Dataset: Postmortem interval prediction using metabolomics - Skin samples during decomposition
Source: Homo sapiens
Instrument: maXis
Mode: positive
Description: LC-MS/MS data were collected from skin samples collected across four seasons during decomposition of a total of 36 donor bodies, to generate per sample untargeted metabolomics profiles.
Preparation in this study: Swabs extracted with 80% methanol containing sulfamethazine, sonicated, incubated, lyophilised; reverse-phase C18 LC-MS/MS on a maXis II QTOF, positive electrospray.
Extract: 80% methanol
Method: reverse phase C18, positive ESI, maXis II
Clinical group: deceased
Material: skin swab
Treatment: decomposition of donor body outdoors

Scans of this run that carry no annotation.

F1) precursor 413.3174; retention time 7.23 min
413.322 999
411.357 281
411.315 118
411.159 82
399.308 81
281.239 82
211.161 82
183.101 78
183.061 93
169.086 110
150.065 110
137.128 85
123.113 82
107.069 118

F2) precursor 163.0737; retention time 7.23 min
163.077 999
123.076 84
105.034 486
105.010 110
91.057 99

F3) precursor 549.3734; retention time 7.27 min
549.376 999
547.363 131
547.333 111
546.414 70
345.144 74
338.100 122
337.094 559
279.096 61
275.187 61
269.204 66
252.129 64
233.069 73
175.117 76
125.073 64

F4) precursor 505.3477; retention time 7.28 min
505.352 999
503.340 59
502.372 34
502.337 33
336.072 31
322.320 32
321.220 36
273.230 34
189.098 41
166.110 41
159.097 37
149.092 39
111.073 42
108.082 35

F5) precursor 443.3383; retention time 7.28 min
443.337 999
425.355 105
411.329 164
385.001 94
257.196 92
233.141 113
223.150 115
217.152 107
204.183 126
168.994 142
161.129 154
149.132 95
111.116 97
109.101 99

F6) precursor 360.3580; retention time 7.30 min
360.357 999
301.221 80
282.217 83
269.295 92
268.298 366
227.081 67
172.112 68
164.078 130
163.075 455
151.096 78
149.065 64
105.035 97
105.024 89
91.057 132

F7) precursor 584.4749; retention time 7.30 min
584.471 999
568.434 171
567.442 955
567.367 187
526.378 174
377.246 238
339.107 171
337.090 168
285.286 212
261.119 181
233.076 190
224.173 197
133.094 209
111.083 178

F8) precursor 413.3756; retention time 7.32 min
413.370 999
411.353 129
397.361 94
397.304 91
396.367 280
395.361 711
395.287 95
227.132 115
213.169 98
187.143 115
173.132 97
160.123 92
159.112 135
137.130 88

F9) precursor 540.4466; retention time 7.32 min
538.276 286
524.410 299
523.417 999
348.196 235
337.112 289
279.178 252
209.099 266
179.104 202
177.114 249
167.140 219
133.087 481
116.045 262
89.060 511
85.036 293

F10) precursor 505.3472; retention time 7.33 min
505.345 999
503.384 255
503.343 96
503.292 128
502.353 342
502.294 76
393.360 79
261.125 86
260.185 86
177.150 94
133.093 95
117.082 79
101.064 113
95.050 85

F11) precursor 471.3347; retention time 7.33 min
471.334 999
469.461 92
469.341 211
468.449 133
394.068 70
343.133 138
299.257 152
259.088 89
213.098 70
203.005 87
188.117 68
185.013 102
159.115 82
128.079 70

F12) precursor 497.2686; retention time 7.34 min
497.267 999
495.347 28
495.301 44
495.262 37
480.400 51
479.386 60
442.216 84
441.210 236
385.148 61
385.097 27
367.136 24
329.079 25
311.075 27
127.080 25

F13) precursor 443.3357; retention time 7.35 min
443.337 999
441.361 79
441.309 140
425.316 104
424.393 84
389.167 88
308.208 106
267.176 86
233.076 116
169.019 111
164.154 88
145.109 83
135.122 78
100.121 95

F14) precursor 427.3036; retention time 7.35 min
425.359 824
303.224 699
285.163 637
269.194 650
248.233 724
241.171 949
231.215 749
226.169 749
217.167 737
201.171 849
165.127 724
159.107 986
125.098 662
111.117 999

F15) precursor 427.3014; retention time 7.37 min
427.300 999
425.347 115
425.309 125
412.316 137
411.346 85
288.201 98
257.115 81
201.126 86
181.124 84
177.163 97
177.052 93
159.086 77
155.015 82
125.122 116

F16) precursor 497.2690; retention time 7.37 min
497.265 999
495.368 381
495.259 954
483.370 180
461.363 249
441.212 270
393.190 192
385.148 192
365.199 447
277.211 297
233.072 180
225.175 210
179.050 192
156.084 234

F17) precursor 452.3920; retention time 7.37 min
436.372 641
436.328 529
435.368 999
435.308 318
289.218 284
285.295 338
269.183 299
203.179 348
171.072 279
169.049 294
166.020 284
148.114 294
133.086 450
125.079 294

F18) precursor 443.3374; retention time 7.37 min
441.390 371
441.318 999
427.302 359
389.172 365
381.346 342
312.301 331
271.176 342
179.109 297
179.074 434
132.077 377
107.055 417
97.104 359
95.085 308
93.068 320

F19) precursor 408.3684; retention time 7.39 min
393.330 160
392.341 239
392.298 176
391.334 999
269.185 166
236.225 166
213.166 217
210.141 192
195.117 474
189.102 189
178.074 192
133.083 264
124.080 170
114.069 189

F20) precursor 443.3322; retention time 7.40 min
441.368 535
441.328 999
424.335 456
385.352 810
355.171 519
270.234 464
259.035 692
254.255 527
253.148 480
221.130 449
185.129 598
175.090 456
150.897 480
91.054 480

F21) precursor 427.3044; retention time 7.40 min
425.287 999
425.250 142
409.310 249
310.208 147
270.050 160
245.151 147
225.164 126
223.173 156
216.183 160
193.199 124
190.115 140
126.132 131
97.102 172
93.068 165

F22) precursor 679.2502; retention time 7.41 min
677.228 46
676.465 48
366.139 120
365.138 999
338.097 75
337.109 500
337.062 87
337.040 56

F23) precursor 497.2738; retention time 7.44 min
497.266 999
495.217 132
481.370 132
441.213 149
340.142 123
330.075 136
321.244 130
277.211 187
212.132 143
198.113 138
189.117 143
177.111 209
153.089 123
151.021 138

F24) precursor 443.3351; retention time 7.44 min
443.335 999
441.340 90
441.312 89
425.386 134
425.318 101
255.218 90
243.194 94
235.096 94
233.183 91
225.157 108
167.149 83
135.122 99
121.103 89
109.098 126

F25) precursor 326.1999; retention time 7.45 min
326.196 999
324.186 166
322.216 111
321.354 105
307.228 239
270.889 194
269.249 294
261.254 239
223.132 283
201.032 283
137.098 322
125.130 250

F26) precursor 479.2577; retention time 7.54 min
479.261 999
477.333 253
475.321 212
461.328 197
459.348 197
425.380 231
424.359 175
227.141 194
207.218 187
207.101 247
189.159 184
149.129 240
133.097 197
125.094 169

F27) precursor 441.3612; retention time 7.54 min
425.357 666
423.361 907
345.273 882
271.247 591
219.157 649
201.165 741
201.108 666
187.147 999
135.114 924
133.081 766
123.122 591
121.094 683
109.106 999
107.049 558

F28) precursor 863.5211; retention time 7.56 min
863.524 999
861.569 75
748.485 57
622.851 56
549.342 46
533.361 49
516.389 52
445.311 80
433.256 70
340.176 47
288.123 68
285.257 55
267.117 47
121.084 46

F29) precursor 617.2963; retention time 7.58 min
617.305 999
615.463 86
615.431 139
615.365 94
427.238 94
389.155 79
357.257 78
333.097 92
317.164 69
315.085 139
269.135 107
259.025 99
203.027 77
95.083 119

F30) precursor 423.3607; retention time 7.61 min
405.356 999
405.333 989
337.253 427
293.115 662
256.194 437
245.230 547
245.197 416
231.209 627
189.167 758
180.988 572
175.141 482
135.121 441
133.057 412
123.120 683

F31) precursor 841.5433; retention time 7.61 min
841.532 999
839.530 95
601.298 70
489.345 238
463.244 64
446.319 66
445.317 112
411.120 64
383.274 87
367.118 102
366.136 69
357.245 62
323.086 88
313.232 71

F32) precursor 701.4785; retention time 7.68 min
701.481 999
699.376 45
687.489 151
687.430 68
543.219 58
476.267 49
440.340 49
398.215 49
387.435 46
262.133 53
249.167 51
185.077 48
184.065 195
99.049 49

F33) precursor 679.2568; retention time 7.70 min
677.407 62
423.290 55
368.125 50
366.140 155
365.133 999
351.231 47
338.111 207
337.109 347
279.173 51
274.089 49
219.098 51
191.077 78
183.093 49
101.029 43

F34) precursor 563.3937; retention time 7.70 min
561.383 265
411.361 211
325.185 163
298.130 498
267.155 272
266.101 181
251.125 890
249.145 208
207.137 999
207.103 417
165.088 274
124.048 150
101.066 140
97.068 140

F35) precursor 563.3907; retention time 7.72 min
563.389 999
309.279 388
309.252 130
299.143 149
298.138 603
283.261 403
267.156 604
266.133 215
265.248 316
251.125 606
249.148 256
208.143 185
207.134 937
207.101 339

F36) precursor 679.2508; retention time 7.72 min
677.460 79
399.306 112
375.296 50
367.131 42
366.137 223
365.133 999
365.076 53
338.116 101
337.105 494

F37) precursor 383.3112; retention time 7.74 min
383.307 999
381.319 99
368.390 184
351.294 76
338.346 120
328.283 89
308.218 77
257.258 79
224.968 105
213.160 95
169.108 102
147.012 77
109.102 168
97.070 86

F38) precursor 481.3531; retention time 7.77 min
481.348 999
479.332 35
466.374 31
465.367 55
463.377 28
377.202 31
315.948 31
297.083 35
237.051 34
200.129 28
191.180 52
179.109 28
123.080 40
96.035 26

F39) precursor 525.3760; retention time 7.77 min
525.372 999
523.357 291
523.280 146
491.385 83
465.288 98
425.859 71
411.141 78
271.206 72
269.173 71
250.201 78
231.019 76
217.196 72
211.096 97
199.116 93

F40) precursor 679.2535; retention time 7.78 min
649.390 52
455.198 51
413.371 67
366.132 227
365.134 999
365.050 82
338.104 217
337.103 582
254.086 49
251.133 53
250.129 70
229.924 51
229.185 56
209.129 50

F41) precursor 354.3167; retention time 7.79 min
354.315 952
349.311 364
349.159 212
337.279 215
332.298 317
331.305 999
331.278 372
314.296 192
184.071 188
173.137 212
154.072 188
145.098 204
109.100 196
93.073 215

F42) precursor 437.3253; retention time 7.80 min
437.327 999
435.271 90
421.379 93
421.355 91
395.273 93
324.297 122
312.271 140
311.301 112
311.268 221
307.105 104
292.202 145
224.090 100
163.110 121
121.059 114

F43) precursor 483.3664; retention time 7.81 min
481.368 668
466.372 274
465.395 507
435.385 264
339.299 311
283.184 295
283.157 316
227.137 305
212.227 316
189.115 999
171.085 497
163.068 305
125.092 590
123.054 290

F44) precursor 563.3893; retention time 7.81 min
561.422 74
369.360 76
325.197 149
310.248 81
299.138 75
298.135 179
298.121 191
281.135 182
267.153 386
266.144 135
265.140 72
251.120 96
207.135 999
207.098 280

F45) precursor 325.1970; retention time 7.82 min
325.192 999
323.246 86
308.189 69
266.270 60
265.249 53
265.212 112
247.238 183
228.086 58
209.197 83
184.206 75
150.131 55
125.124 72
111.080 64
97.094 113

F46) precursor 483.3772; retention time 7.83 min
483.375 999
481.348 221
466.357 52
465.364 72
464.333 46
447.359 50
335.253 43
307.196 54
299.264 47
244.040 74
239.166 45
176.153 43
171.114 46
116.996 59

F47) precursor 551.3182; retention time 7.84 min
551.315 999
549.364 145
549.310 164
452.265 137
439.154 92
397.249 90
321.315 121
304.197 107
298.323 93
247.090 100
224.098 88
201.173 135
175.080 93
163.070 111

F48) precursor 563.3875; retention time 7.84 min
561.334 192
412.368 186
411.363 204
409.209 134
339.284 134
325.201 130
298.140 295
281.142 303
281.111 153
267.160 178
251.125 198
207.135 999
203.146 134
122.060 186

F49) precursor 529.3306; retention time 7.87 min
513.360 208
455.261 95
382.201 121
381.191 257
353.187 460
326.131 107
325.129 777
269.060 447
252.062 122
251.053 999
211.170 98
197.091 110
195.061 179
139.118 100

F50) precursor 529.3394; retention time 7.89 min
529.345 367
510.279 220
509.369 285
387.248 264
381.184 374
356.294 227
325.129 999
325.103 237
269.068 240
251.123 285
251.055 261
227.136 436
227.075 271
93.065 340

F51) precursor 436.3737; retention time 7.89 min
421.357 760
420.357 788
418.288 746
407.368 999
400.313 760
320.290 760
267.241 957
262.261 704
250.243 760
239.092 746
194.111 943
190.158 704
185.132 845
155.115 746

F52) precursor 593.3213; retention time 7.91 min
593.324 999
591.443 134
591.386 366
537.233 166
452.250 130
434.326 134
422.353 142
407.254 138
397.305 124
293.194 126
281.137 154
225.185 152
195.132 134
149.056 132

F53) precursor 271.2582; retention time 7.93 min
243.129 637
185.133 512
167.099 712
143.105 737
115.079 625
111.125 999
110.110 762
103.080 687
95.080 200

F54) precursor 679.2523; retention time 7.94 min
677.503 74
677.430 158
393.226 69
366.137 150
365.129 999
365.056 86
338.106 69
337.107 548
337.066 114
337.021 100
315.297 99
173.102 69
163.109 72
131.055 73

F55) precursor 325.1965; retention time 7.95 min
325.196 999
308.000 67
283.252 101
283.220 121
277.242 58
265.250 41
261.055 33
237.121 59
230.152 49
203.192 59
193.082 72
186.218 123
135.069 56
95.053 80

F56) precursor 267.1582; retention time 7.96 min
265.149 602
249.136 999
221.184 587

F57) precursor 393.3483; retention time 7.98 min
393.347 999
378.301 110
377.327 287
377.271 118
295.252 126
252.232 120
247.025 112
197.132 142
184.069 120
175.118 116
157.098 118
149.025 147
133.108 118
95.089 151

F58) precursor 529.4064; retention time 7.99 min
527.376 564
526.351 508
485.358 451
334.309 435
269.070 596
254.171 596
253.134 491
251.056 999
243.169 475
234.137 467
233.076 435
165.146 491
159.117 588
141.163 572

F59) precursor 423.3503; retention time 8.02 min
423.353 999
421.289 221
408.381 214
407.092 211
340.272 217
269.223 302
267.209 525
243.216 331
219.199 234
215.178 243
189.170 227
180.970 272
177.160 240
169.088 224

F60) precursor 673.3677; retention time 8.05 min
673.369 999
658.478 77
655.425 93
617.314 107
430.292 93
408.202 140
407.205 347
379.215 88
311.009 78
245.144 76
190.178 91
115.077 130
96.044 76
95.081 86

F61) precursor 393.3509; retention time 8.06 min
393.346 999
391.324 197
295.238 225
255.208 306
225.152 183
213.168 257
207.216 173
189.149 200
173.134 535
157.106 217
149.136 202
139.156 200
131.079 175
105.069 178

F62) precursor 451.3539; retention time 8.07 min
451.349 999
449.314 333
299.217 254
254.189 266
241.180 262
204.183 365
203.179 353
193.187 238
189.168 337
188.144 317
187.141 274
177.162 361
137.135 278
107.086 285

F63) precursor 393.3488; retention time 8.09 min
393.353 999
377.313 252
309.263 241
255.207 299
252.180 203
227.177 295
211.148 201
187.144 209
173.120 307
171.126 196
147.117 211
133.101 269
111.119 286
83.089 213

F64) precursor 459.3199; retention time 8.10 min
459.324 999
457.357 64
457.314 62
457.255 45
441.366 48
381.339 46
346.728 49
343.288 40
325.284 46
261.250 46
185.132 39
174.072 40
161.136 42
97.103 40

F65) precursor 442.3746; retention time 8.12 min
422.357 500
287.241 999
271.246 385
235.176 516
233.183 423
229.192 418
189.145 407
187.130 396
177.157 532
175.147 760
175.109 510
173.127 440
163.108 413
95.078 380

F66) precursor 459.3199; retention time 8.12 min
459.320 999
457.356 301
457.321 198
456.436 111
441.347 158
440.349 109
439.356 140
421.348 89
241.128 103
233.193 92
201.163 103
195.147 100
192.183 91
172.077 102

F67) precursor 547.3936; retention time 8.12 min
547.392 702
545.373 178
499.367 178
477.388 184
421.247 242
337.111 181
295.189 201
283.154 239
282.144 626
251.147 207
235.086 163
208.097 291
207.097 999
108.060 166

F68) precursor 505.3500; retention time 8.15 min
505.349 999
493.232 142
464.380 225
463.363 528
425.380 138
310.237 198
295.148 176
291.019 138
252.162 165
231.142 153
225.135 210
195.056 172
127.071 191
89.060 180

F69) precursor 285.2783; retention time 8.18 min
285.274 999
269.141 74
221.950 71
219.189 67
201.198 82
195.174 38
188.172 51
171.115 58
163.078 71
153.129 55
111.075 71
89.062 86

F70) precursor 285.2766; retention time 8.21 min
285.274 999
261.136 115
243.218 149
187.168 66
177.114 81
135.114 111
125.097 99
117.081 77
85.100 83
83.045 115

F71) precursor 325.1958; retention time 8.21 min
325.199 919
308.257 72
304.293 128
286.292 87
286.265 74
285.280 999
267.271 385
256.269 74
237.211 76
230.769 76
145.115 87
137.135 124
109.099 131
97.102 109

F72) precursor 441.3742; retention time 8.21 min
427.370 571
423.386 999
421.386 824
335.281 824
331.264 835
287.202 582
215.121 582
207.172 922
189.153 659
185.128 593
173.138 615
163.130 615
149.137 703
109.105 560

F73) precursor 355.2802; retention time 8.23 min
353.361 438
342.400 841
338.342 929
332.237 579
331.297 613
313.297 824
313.226 999
309.314 666
296.279 701
239.121 683
195.150 596
117.074 210

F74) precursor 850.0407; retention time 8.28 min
850.050 503
808.011 999
807.961 492
807.919 196
807.311 370
795.549 189
781.506 276
703.417 238
625.407 248
502.983 210
310.286 182
288.126 210
258.959 206
177.162 265

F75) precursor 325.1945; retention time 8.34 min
325.194 999
323.263 86
323.169 70
285.262 151
267.284 140
267.256 121
247.232 189
237.046 102
169.063 110
167.109 162
119.087 167

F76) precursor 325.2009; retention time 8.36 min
325.199 999
323.179 59
309.283 20
289.184 37
284.283 100
267.112 139
226.124 83
211.126 68
211.052 66
182.097 70

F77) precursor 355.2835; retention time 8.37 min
355.281 999
353.270 181
338.387 136
338.310 177
314.327 280
313.312 518
312.318 317
275.190 173
215.003 206
190.124 160
113.053 193
77.010 243

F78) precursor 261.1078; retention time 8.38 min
261.110 999
259.094 54
245.202 55
228.855 59
201.149 40

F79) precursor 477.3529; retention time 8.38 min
477.355 999
475.350 80
459.337 63
279.164 69
275.281 75
249.184 88
248.166 70
238.250 69
201.158 63
193.087 89
192.108 86
181.125 118
171.141 69
143.116 108

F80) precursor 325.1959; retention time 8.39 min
325.201 999
307.277 55
289.252 48
255.238 127
255.205 77
241.194 88
223.201 94
183.184 113
177.159 117
149.138 57
141.168 132
111.120 148
111.083 103

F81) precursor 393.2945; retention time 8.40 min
393.295 999
279.157 59
279.113 23
275.257 22
249.166 25
168.040 34
167.029 228
159.128 42
150.012 48
149.022 485
148.980 25
133.103 28
115.034 22
113.128 66

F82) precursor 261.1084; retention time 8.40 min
113.063 999

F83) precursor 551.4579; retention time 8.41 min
533.412 114
296.230 367
295.231 999
295.197 242
278.215 330
277.218 312
260.228 115
240.241 138
239.240 229
195.138 120
189.110 235
177.132 200
125.095 141
87.024 123

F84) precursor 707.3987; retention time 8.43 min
707.401 999
653.337 137
651.309 152
614.366 171
613.347 149
613.328 149
557.297 147
365.134 488
333.032 135
315.031 163
297.026 419
233.173 135
175.129 149
161.097 140

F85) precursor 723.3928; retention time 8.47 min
723.390 999
721.456 87
721.406 88
667.340 136
611.260 49
537.183 50
521.277 72
499.136 55
409.135 40
407.207 40
335.275 41
333.035 59
318.224 47
305.008 43

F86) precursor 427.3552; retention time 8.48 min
427.350 999
425.489 94
425.385 220
425.321 105
411.352 107
383.349 96
325.242 102
283.250 96
254.964 114
219.190 112
218.132 134
207.183 112
177.107 95
135.115 98

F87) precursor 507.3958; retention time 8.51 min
507.392 999
505.402 147
395.093 150
311.307 117
306.206 139
242.849 120
225.167 202
224.134 268
223.128 603
189.086 123
144.113 131
127.089 145
93.073 115
89.064 164

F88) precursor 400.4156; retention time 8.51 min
400.418 999
384.392 176
383.401 195
382.354 253
352.387 153
344.266 195
330.254 191
327.294 165
290.295 145
271.211 153
247.242 153
223.082 199
191.183 207
173.077 172

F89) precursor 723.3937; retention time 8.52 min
723.388 999
721.531 59
721.495 104
720.494 67
668.288 97
667.337 101
667.285 54
611.267 113
611.178 59
555.200 67
537.184 95
363.108 76
355.256 58
267.158 76

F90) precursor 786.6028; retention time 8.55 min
784.578 395
783.457 251
782.519 241
768.605 272
751.610 262
751.560 367
750.567 999
622.549 238
607.553 440
606.547 402
589.532 416
588.537 828
260.243 653
173.123 283

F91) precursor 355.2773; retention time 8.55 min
355.282 999
353.252 147
337.324 104
193.161 141
171.128 107
167.099 150
133.102 129
